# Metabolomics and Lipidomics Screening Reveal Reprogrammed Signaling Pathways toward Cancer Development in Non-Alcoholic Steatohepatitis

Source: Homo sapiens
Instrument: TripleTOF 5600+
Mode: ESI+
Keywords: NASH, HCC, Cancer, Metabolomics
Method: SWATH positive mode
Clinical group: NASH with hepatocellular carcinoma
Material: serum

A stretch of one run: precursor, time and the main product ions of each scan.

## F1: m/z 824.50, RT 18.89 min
abundant: 421.237	803.614	807.425	808.463	809.495	811.483	813.360	813.548	814.361	815.359	821.485. less abundant: 184.072	227.199	355.065	742.546	784.494	802.587	803.422	805.177	805.549	806.602	807.482	810.517	812.499	816.344	817.590	818.593	820.528.

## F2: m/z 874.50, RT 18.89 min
abundant: 577.515	580.513	602.469	603.532	627.527	658.433	662.440	676.423	720.385	728.375	830.502	850.629	851.477	851.567	852.493	853.703	855.501	855.580	856.464	858.529	861.527	862.591	863.492	863.607	864.569	867.571	869.565	870.540.

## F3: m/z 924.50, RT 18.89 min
abundant: 528.523	627.549	694.376	696.368	746.348	796.344	810.308	824.286	826.268	866.257	868.240	887.582	901.542	903.064	903.605	905.472	906.449	906.581	907.257	908.259	911.505	912.322	912.612	913.397	914.580	917.445	922.010	922.596.

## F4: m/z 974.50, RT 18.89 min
abundant: 112.898	542.480	544.513	562.490	616.200	618.465	676.397	752.340	754.367	846.237	856.199	858.200	904.203	918.180	951.534	952.567	953.513	956.187	959.409	959.616	960.174	962.148	963.627	964.165	964.560	964.675	967.703	971.601.

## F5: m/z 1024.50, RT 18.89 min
abundant: 112.894	632.428	664.429	742.526	744.990	808.293	896.193	972.145	976.200	1001.633	1002.049	1002.572	1003.127	1003.390	1005.918	1006.528	1006.655	1007.626	1009.629	1010.517	1011.761	1016.333	1016.610	1016.882	1017.497	1020.845	1020.985	1022.695.

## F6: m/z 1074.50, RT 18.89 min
abundant: 112.896	114.893	854.242	855.001	884.386	902.062	928.192	942.164	974.145	1052.468	1055.188	1055.624	1056.623	1056.788	1057.633	1059.631	1062.533	1065.621	1066.787	1067.406	1068.375	1068.550	1068.855	1069.086	1070.648	1071.294	1071.507	1072.288.

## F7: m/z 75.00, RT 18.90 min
abundant: 59.050. less abundant: 51.023	53.003	53.038	55.055	61.027	69.045. low abundance: 60.043	60.081.

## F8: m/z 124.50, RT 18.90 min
abundant: 58.066	59.049	59.073	118.085. less abundant: 55.054	65.039	66.045	67.055	72.081	73.065	77.039	79.055	80.051	84.076	89.059	91.055	93.056	100.080	106.065	107.077	108.083	109.011	114.091	120.079	121.028	121.093	122.095. low abundance: 119.037.

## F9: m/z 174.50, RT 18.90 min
abundant: 135.045	135.098	149.024	158.155	162.112. less abundant: 55.054	59.048	73.065	77.039	91.056	93.068	102.091	105.035	107.052	115.055	121.030	121.097	131.080	133.064	145.085	149.102	151.110	152.067	158.102	161.105	163.042	163.127	170.095.

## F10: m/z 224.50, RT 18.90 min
abundant: 112.894	149.022	158.025	159.062	175.147	177.051	205.156	207.165	217.105	220.179	222.114. less abundant: 73.064	93.068	95.083	129.068	133.096	141.000	147.075	155.073	161.094	165.055	193.160	195.121	202.156	203.143	218.104	219.170	221.155.

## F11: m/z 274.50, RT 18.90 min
abundant: 149.023. less abundant: 150.027	185.118	205.084	256.300. low abundance: 129.054.

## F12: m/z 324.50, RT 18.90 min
abundant: 91.055	147.079	163.075	240.268	241.273	304.299	313.235. less abundant: 58.065	67.055	105.036	111.118	112.896	113.061	131.073	133.095	164.078	277.215	279.230	297.246	303.226	305.249	305.296	309.222	312.251	314.245	317.112	317.211	320.288.

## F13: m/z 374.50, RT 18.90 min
abundant: 149.023	163.076	199.072	299.160	365.137. less abundant: 57.069	105.034	112.895	133.088	147.078	164.077	195.133	257.077	267.004	305.249	323.256	329.245	335.261	347.256	349.291	351.192	351.926	352.337	353.243	355.075	355.282	365.263	367.220.

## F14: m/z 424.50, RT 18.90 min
abundant: 85.028	112.895	241.073	353.245	363.308	371.267	377.303	385.314	389.265	391.280	393.322	399.248	400.251	400.341	401.199	401.345	403.223	403.316	407.277	408.294	409.299	410.307	411.241	412.332	415.253	417.170	421.228	421.329.

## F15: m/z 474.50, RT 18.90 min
abundant: 169.047	184.072	223.060	241.068	297.132	341.014	342.015	369.190	371.202	417.326	419.313	429.084	429.333	437.332	445.116	445.280	445.328	446.119	451.340	455.225	459.324	461.327	463.335	465.247	465.355	467.256	468.261	469.357.

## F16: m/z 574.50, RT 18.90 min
abundant: 157.120	341.303	517.383	519.405	533.380	535.395	550.371	550.626	551.631	553.413	554.282	559.286	559.392	560.319	561.321	561.510	562.329	563.325	564.347	565.332	566.338	567.331	568.368	569.312	569.427	570.459	571.346	572.347.

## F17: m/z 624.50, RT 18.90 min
abundant: 341.308	355.070	603.418	610.184	611.193	612.186	616.179	617.179	619.383	620.379	621.387. less abundant: 221.086	281.049	342.308	356.073	556.441	583.330	600.445	604.402	604.520	606.357	607.309	609.348	613.188	614.181	617.382	618.400	621.321.

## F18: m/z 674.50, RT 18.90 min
abundant: 184.073	227.201	341.016	429.091	430.094	431.091	616.178	617.182	618.195	618.442	651.274	652.364	656.432	657.411	658.526	659.393	660.398	661.407	662.403	663.427	664.473	665.396	665.449	666.429	669.300	671.444	672.482	674.498.

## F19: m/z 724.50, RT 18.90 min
abundant: 184.071	703.574	704.577. less abundant: 701.373	701.561	702.369	705.575	708.486	709.430	711.468	713.354	717.531	719.400. low abundance: 185.074	666.465	682.453	702.540	704.416	706.322	709.496	710.409	715.306	716.501	717.372	719.337	719.541	720.403.

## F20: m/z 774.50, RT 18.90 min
abundant: 184.071	616.175	751.615	753.053	755.376	755.564	756.279	756.543	758.243	758.574	759.220	759.470	759.548	760.212	761.215	763.414	765.436	765.611	766.534	767.463	767.563	768.457	768.557	770.333	770.468	771.338	771.485	772.397.

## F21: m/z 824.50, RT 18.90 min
abundant: 802.583	804.594	805.437	807.445	808.486	813.360	814.363	814.495. less abundant: 184.073	437.206	550.507	620.550	741.520	800.601	805.540	806.578	810.575	810.855	812.513	815.377	817.409	817.617	818.479	818.619	820.587	820.706	821.379	822.549.

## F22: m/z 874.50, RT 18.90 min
abundant: 577.536	623.514	646.460	662.431	676.412	678.407	680.368	704.412	762.358	851.491	851.787	852.474	854.580	855.495	855.633	857.480	857.589	858.514	860.958	861.529	862.628	863.612	864.206	866.377	866.535	867.567	869.478	871.607.

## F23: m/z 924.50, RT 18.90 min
abundant: 627.548	646.453	660.439	692.381	694.368	748.349	752.324	754.310	821.329	824.248	870.243	874.256	884.215	894.199	900.542	901.513	905.426	906.264	907.491	908.266	909.264	915.613	917.412	918.465	920.542	921.996	922.548	922.665.

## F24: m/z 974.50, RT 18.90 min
abundant: 690.370	692.375	694.376	808.325	844.223	900.212	902.186	914.174	916.164	951.303	952.555	954.608	956.178	957.036	960.167	960.659	961.536	961.955	963.429	964.124	964.312	964.687	965.446	965.547	966.321	969.390	969.685	972.576.

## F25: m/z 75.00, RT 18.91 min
abundant: 59.050	69.045. less abundant: 53.004	53.040	55.054	60.049	61.029	70.067	72.045. low abundance: 58.067	60.080	70.049	73.065.

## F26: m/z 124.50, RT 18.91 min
abundant: 58.066	59.050	118.086. less abundant: 55.054	58.030	59.074	61.028	65.039	67.053	72.081	73.065	77.039	79.053	80.050	81.066	89.059	91.054	93.060	106.065	107.073	108.082	109.012	115.055	117.071	119.087	120.083	121.029	122.097.

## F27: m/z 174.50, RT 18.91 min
abundant: 135.044	149.024	158.101	158.154	162.115. less abundant: 73.066	77.042	81.071	91.056	102.091	105.035	105.071	107.051	112.898	114.894	115.056	121.029	133.068	135.103	150.029	152.143	157.087	159.160	163.042	163.072	163.128	170.094	171.148.

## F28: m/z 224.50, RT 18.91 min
abundant: 91.053	119.083	149.022	165.056	177.127	205.159	207.167	219.175	220.180. less abundant: 55.053	57.068	69.069	73.064	77.039	79.053	93.068	95.085	112.898	133.097	143.083	145.100	159.065	177.055	203.138	206.159	212.112	217.101	222.112.

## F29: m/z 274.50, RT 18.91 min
abundant: 149.023. less abundant: 129.054	150.026	185.117	205.084	256.300. low abundance: 57.068	121.029	259.195.

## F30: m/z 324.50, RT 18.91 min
abundant: 58.066	91.055	147.081	163.077	240.270	241.273	304.301	313.239. less abundant: 67.055	92.059	105.034	112.897	113.060	114.896	131.072	133.091	212.237	255.150	272.151	277.221	293.196	295.232	301.139	305.249	311.259	314.341	317.117	320.293.

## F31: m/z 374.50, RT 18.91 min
abundant: 149.023	163.076	199.073	299.163	351.196	355.075	365.142. less abundant: 105.035	112.896	147.079	164.078	257.071	266.995	300.171	305.247	323.256	329.249	335.285	347.262	353.264	355.283	356.073	357.187	357.285	363.257	366.285	371.101	371.320.

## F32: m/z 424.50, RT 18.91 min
abundant: 112.895	149.023	185.118	249.184	277.213	353.247	371.257	373.303	385.310	387.321	389.269	390.276	393.313	399.247	400.253	400.342	401.346	403.315	405.322	407.284	409.290	411.257	412.263	417.309	419.319	421.234	421.332	422.239.

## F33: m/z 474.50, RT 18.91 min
abundant: 184.072	221.040	241.069	297.132	341.016	342.016	369.192	371.203	401.310	417.320	419.313	427.320	429.085	429.341	430.089	437.330	445.117	445.282	445.328	447.346	451.341	457.300	459.317	461.323	463.342	465.254	466.254	467.260.

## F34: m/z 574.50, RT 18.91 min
abundant: 157.122	227.201	341.305	533.386	550.413	550.627	551.404	551.634	553.313	553.353	553.420	555.356	556.425	559.380	559.466	560.319	561.322	561.474	562.325	563.332	564.362	565.334	566.445	568.360	569.316	569.430	570.442	571.347.

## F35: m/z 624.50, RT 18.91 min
abundant: 281.052	341.303	355.069	356.069	607.356	609.362	610.183	611.187	612.179	613.188	614.181	616.175	617.186	619.384	620.380	621.393. less abundant: 221.084	583.327	603.404	605.327	606.397	608.421	612.399	613.362	615.367	617.351	618.387	620.438.

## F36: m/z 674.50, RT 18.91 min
abundant: 184.072	227.197	341.018	429.087	430.088	600.465	616.175	617.183	637.418	650.503	652.460	653.442	654.443	655.292	657.387	659.411	660.478	662.425	663.386	663.449	664.451	665.374	665.467	666.402	668.415	671.118	671.334. less abundant: 355.060.

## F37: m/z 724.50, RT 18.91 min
abundant: 184.072	703.568	704.576. less abundant: 185.074	682.456	701.389	701.555	702.547	703.448	705.583	707.318	708.480	709.485	710.415	711.321	716.482	717.511	719.411	721.400	722.346. low abundance: 704.464	715.348	715.441	720.381.

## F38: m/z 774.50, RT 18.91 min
abundant: 184.070	437.195	709.469	751.566	752.510	752.569	753.456	753.521	754.446	755.497	755.631	756.530	758.218	758.550	759.247	759.547	760.219	760.570	761.241	761.488	763.411	763.471	764.618	765.445	769.457	770.480	771.438	772.622.

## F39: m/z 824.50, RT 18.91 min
abundant: 184.073	227.203	552.528	577.516	801.577	802.520	804.545	805.584	806.593	807.468	810.506	811.486	812.534	813.369	814.373	815.363	816.387	817.458	817.657	820.497. less abundant: 338.688	421.229	563.512	566.523	814.579	815.416	820.582.

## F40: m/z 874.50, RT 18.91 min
abundant: 526.548	579.542	602.478	603.524	604.466	666.433	678.403	789.398	850.518	851.470	851.624	852.805	855.495	856.509	857.464	857.517	858.452	861.419	861.513	862.608	864.583	865.518	866.461	867.488	869.386	869.538	871.541	872.535.

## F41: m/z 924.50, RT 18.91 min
abundant: 112.895	606.457	627.523	628.540	694.387	698.379	748.349	752.328	756.344	770.278	798.307	808.300	810.288	812.300	877.261	902.928	906.249	906.479	907.266	907.535	909.262	909.462	910.257	915.534	919.570	922.017	922.508	922.608.

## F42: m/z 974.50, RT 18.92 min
abundant: 680.391	682.375	690.375	741.502	766.298	810.309	896.223	902.194	908.216	910.212	920.187	944.191	951.425	951.512	954.504	955.131	956.163	957.560	959.837	960.192	962.137	962.692	963.646	964.156	965.490	966.631	970.706	972.449.

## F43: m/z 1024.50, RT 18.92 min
abundant: 560.479	655.208	684.416	708.363	758.348	864.234	887.042	964.130	978.067	1001.591	1004.569	1004.956	1006.555	1006.815	1007.654	1009.528	1010.286	1010.785	1012.680	1012.856	1013.522	1017.582	1017.797	1018.603	1018.774	1019.690	1020.578	1021.402.

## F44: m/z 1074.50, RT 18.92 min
abundant: 112.894	958.214	976.131	992.119	1050.608	1051.598	1052.598	1060.747	1064.090	1064.963	1066.650	1068.171	1071.514	1072.521	1072.570	1072.824. less abundant: 788.533	802.394	976.323	978.063	1055.527	1056.099	1062.285	1064.597	1067.336	1069.349	1070.356	1070.762.

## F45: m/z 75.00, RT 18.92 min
abundant: 59.049. less abundant: 53.001	55.052	60.046	61.029	69.045	70.062. low abundance: 51.022.

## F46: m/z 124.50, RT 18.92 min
abundant: 58.064	59.049	65.039	118.086	121.030. less abundant: 55.055	56.049	59.072	60.047	61.027	67.052	70.064	72.080	73.064	77.038	79.051	84.081	91.053	93.064	100.077	108.080	109.011	109.076	114.067	114.093	115.052	119.088	122.097.

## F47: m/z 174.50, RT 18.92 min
abundant: 135.045	149.026	158.154. less abundant: 57.068	73.064	89.062	91.052	102.090	105.072	107.047	112.893	115.056	121.029	133.064	135.105	141.080	151.106	152.061	153.123	157.083	158.099	159.154	161.098	162.113	163.039	166.119	170.099	171.148.

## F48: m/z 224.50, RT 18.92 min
abundant: 149.022	159.065	205.157	217.106	220.181. less abundant: 73.064	93.069	112.894	121.027	129.067	133.100	135.113	137.093	141.083	145.098	146.092	158.023	161.093	165.052	177.051	177.127	204.135	206.161	207.173	214.151	217.159	219.174	222.114.

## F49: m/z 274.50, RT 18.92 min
abundant: 149.024. less abundant: 129.055	150.028	185.119	205.087	256.303	259.192. low abundance: 57.070	270.286.

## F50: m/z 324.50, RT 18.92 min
abundant: 91.053	147.080	163.075	240.270	241.271	304.299. less abundant: 58.065	112.895	113.060	114.893	131.079	133.097	197.931	199.169	255.206	277.217	295.228	301.139	305.301	307.256	310.247	311.253	313.240	314.243	314.338	315.231	317.113	320.235.

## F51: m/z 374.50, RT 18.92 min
abundant: 149.022	163.075	199.071	299.159	351.195	355.072. less abundant: 105.033	112.896	133.095	147.077	164.074	227.193	259.173	267.002	305.245	323.255	329.242	335.271	343.157	345.241	353.257	355.282	357.289	359.269	365.136	365.204	369.219	371.097.
